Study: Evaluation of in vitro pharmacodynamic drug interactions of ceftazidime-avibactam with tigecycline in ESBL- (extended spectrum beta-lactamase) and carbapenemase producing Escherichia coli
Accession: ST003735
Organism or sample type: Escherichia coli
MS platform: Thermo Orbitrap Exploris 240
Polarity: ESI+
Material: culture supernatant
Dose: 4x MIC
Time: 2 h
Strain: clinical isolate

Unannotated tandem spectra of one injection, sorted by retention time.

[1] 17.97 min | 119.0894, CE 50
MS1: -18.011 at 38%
Vs (over 50%) | 73.084
S (20 to 50%) | 44.763, 82.932, 85.305, 99.433

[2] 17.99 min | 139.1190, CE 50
Vs (over 50%) | 61.939, 70.065, 92.110, 105.111, 109.015

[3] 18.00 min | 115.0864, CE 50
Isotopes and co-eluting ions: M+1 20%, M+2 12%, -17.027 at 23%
Vs (over 50%) | 70.065
M (5 to 20%) | 115.087
W (up to 5%) | 95.755, 97.075

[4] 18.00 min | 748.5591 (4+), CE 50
Vs (over 50%) | 228.378, 228.401, 228.455, 901.990, 2271.609

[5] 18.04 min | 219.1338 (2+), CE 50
Vs (over 50%) | 60.044, 74.060, 86.096
S (20 to 50%) | 56.049, 72.081, 84.081, 132.102, 228.404, 228.435
M (5 to 20%) | 65.799, 95.192, 100.895, 112.243, 125.496, 128.395, 145.628, 148.896, 153.766, 173.129, 191.812, 317.552

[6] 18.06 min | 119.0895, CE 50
Vs (over 50%) | 73.084

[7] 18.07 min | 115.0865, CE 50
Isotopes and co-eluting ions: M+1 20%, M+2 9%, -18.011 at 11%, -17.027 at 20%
Vs (over 50%) | 70.065
M (5 to 20%) | 115.087
W (up to 5%) | 45.060, 97.076

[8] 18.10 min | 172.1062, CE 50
Vs (over 50%) | 126.101
S (20 to 50%) | 46.108, 47.861, 55.375, 83.862, 93.761, 95.474, 120.880

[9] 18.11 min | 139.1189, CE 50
Vs (over 50%) | 70.065, 92.110

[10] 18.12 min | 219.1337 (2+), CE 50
Vs (over 50%) | 60.044, 74.060, 86.096, 228.411
S (20 to 50%) | 52.030, 72.081, 132.101
M (5 to 20%) | 65.657, 94.872, 345.249, 368.503

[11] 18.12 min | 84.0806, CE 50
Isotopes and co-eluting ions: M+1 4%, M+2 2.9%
Vs (over 50%) | 84.081
S (20 to 50%) | 56.049

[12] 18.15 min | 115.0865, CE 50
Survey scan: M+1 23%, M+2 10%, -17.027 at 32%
Vs (over 50%) | 70.065
M (5 to 20%) | 115.087
W (up to 5%) | 94.641

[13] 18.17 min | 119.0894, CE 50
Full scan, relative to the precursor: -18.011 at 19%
Vs (over 50%) | 73.084
S (20 to 50%) | 45.743, 46.091

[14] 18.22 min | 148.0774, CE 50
Vs (over 50%) | 84.044
S (20 to 50%) | 85.084
M (5 to 20%) | 56.049, 60.718, 104.332, 133.813

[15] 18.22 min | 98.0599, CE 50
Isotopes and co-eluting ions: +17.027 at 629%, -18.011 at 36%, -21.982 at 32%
Vs (over 50%) | 98.060
S (20 to 50%) | 70.065

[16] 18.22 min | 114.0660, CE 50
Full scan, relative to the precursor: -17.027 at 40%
Vs (over 50%) | 44.049, 68.049, 114.067

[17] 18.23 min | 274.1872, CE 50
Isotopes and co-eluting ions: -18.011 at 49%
Vs (over 50%) | 228.409
S (20 to 50%) | 61.952, 89.938, 212.610, 252.678, 256.995

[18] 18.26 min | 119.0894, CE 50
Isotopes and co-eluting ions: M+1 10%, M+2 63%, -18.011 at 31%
Vs (over 50%) | 73.084
S (20 to 50%) | 44.981, 71.175

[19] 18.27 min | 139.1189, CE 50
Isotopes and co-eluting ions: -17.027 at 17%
Vs (over 50%) | 43.068, 44.985, 68.967, 70.065, 92.111, 139.123
S (20 to 50%) | 43.046

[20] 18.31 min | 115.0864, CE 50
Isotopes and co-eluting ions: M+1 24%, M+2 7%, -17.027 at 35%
Vs (over 50%) | 70.065
M (5 to 20%) | 115.087
W (up to 5%) | 41.146, 59.819, 66.939

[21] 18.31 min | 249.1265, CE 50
Vs (over 50%) | 72.081, 90.906
S (20 to 50%) | 56.049, 78.959, 149.097

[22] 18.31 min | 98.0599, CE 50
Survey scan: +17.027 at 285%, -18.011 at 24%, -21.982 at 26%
Vs (over 50%) | 70.065, 98.060

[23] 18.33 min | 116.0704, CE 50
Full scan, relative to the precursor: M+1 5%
Vs (over 50%) | 70.065
S (20 to 50%) | 116.071

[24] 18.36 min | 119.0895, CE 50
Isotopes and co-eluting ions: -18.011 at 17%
Vs (over 50%) | 73.084, 119.090
S (20 to 50%) | 52.994, 72.081

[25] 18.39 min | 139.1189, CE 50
Vs (over 50%) | 55.933, 70.065, 92.110, 100.082, 139.123
S (20 to 50%) | 51.993

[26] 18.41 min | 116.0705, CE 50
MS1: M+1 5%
Vs (over 50%) | 70.065
S (20 to 50%) | 116.071

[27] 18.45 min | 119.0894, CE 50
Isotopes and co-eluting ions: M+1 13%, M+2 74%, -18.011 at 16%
Vs (over 50%) | 73.084
S (20 to 50%) | 57.402

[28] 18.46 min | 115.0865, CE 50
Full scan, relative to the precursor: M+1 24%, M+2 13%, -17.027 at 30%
Vs (over 50%) | 70.065
M (5 to 20%) | 115.087
W (up to 5%) | 50.450, 65.733

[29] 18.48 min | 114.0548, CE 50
Vs (over 50%) | 44.049, 114.055
S (20 to 50%) | 68.049

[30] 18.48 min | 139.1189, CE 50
Vs (over 50%) | 70.065, 92.110, 139.123
S (20 to 50%) | 51.951

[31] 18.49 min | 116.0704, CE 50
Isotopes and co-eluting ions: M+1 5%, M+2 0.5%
Vs (over 50%) | 70.065
S (20 to 50%) | 116.071

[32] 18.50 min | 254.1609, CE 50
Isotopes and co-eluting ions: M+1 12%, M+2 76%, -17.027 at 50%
Vs (over 50%) | 195.112, 228.402, 228.434
S (20 to 50%) | 110.250, 125.071, 126.332, 192.671, 236.261

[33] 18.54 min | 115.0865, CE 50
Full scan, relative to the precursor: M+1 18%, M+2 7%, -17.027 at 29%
Vs (over 50%) | 70.065
M (5 to 20%) | 90.311, 115.087
W (up to 5%) | 57.612, 64.618, 111.718

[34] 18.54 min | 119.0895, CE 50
Vs (over 50%) | 72.081, 73.084
S (20 to 50%) | 77.942, 95.039, 103.859

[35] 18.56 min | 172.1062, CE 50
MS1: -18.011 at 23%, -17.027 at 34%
Vs (over 50%) | 126.101
S (20 to 50%) | 44.943, 54.097, 61.696, 75.912, 82.718, 152.739

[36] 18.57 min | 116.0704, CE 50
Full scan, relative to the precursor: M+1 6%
Vs (over 50%) | 70.065
S (20 to 50%) | 116.070

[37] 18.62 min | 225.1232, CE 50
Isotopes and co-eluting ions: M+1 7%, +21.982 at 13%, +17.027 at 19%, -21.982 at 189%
Vs (over 50%) | 84.044
S (20 to 50%) | 86.096, 98.060, 204.785

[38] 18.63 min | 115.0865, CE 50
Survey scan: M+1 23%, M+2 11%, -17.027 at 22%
Vs (over 50%) | 70.065
M (5 to 20%) | 115.087
W (up to 5%) | 59.579, 62.083, 87.355

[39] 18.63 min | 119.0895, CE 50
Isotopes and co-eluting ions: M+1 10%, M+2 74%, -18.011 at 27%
Vs (over 50%) | 73.084
S (20 to 50%) | 52.607, 53.669, 56.050, 56.604, 59.386, 60.904

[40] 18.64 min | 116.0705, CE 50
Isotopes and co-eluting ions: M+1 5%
Vs (over 50%) | 70.065
S (20 to 50%) | 116.071
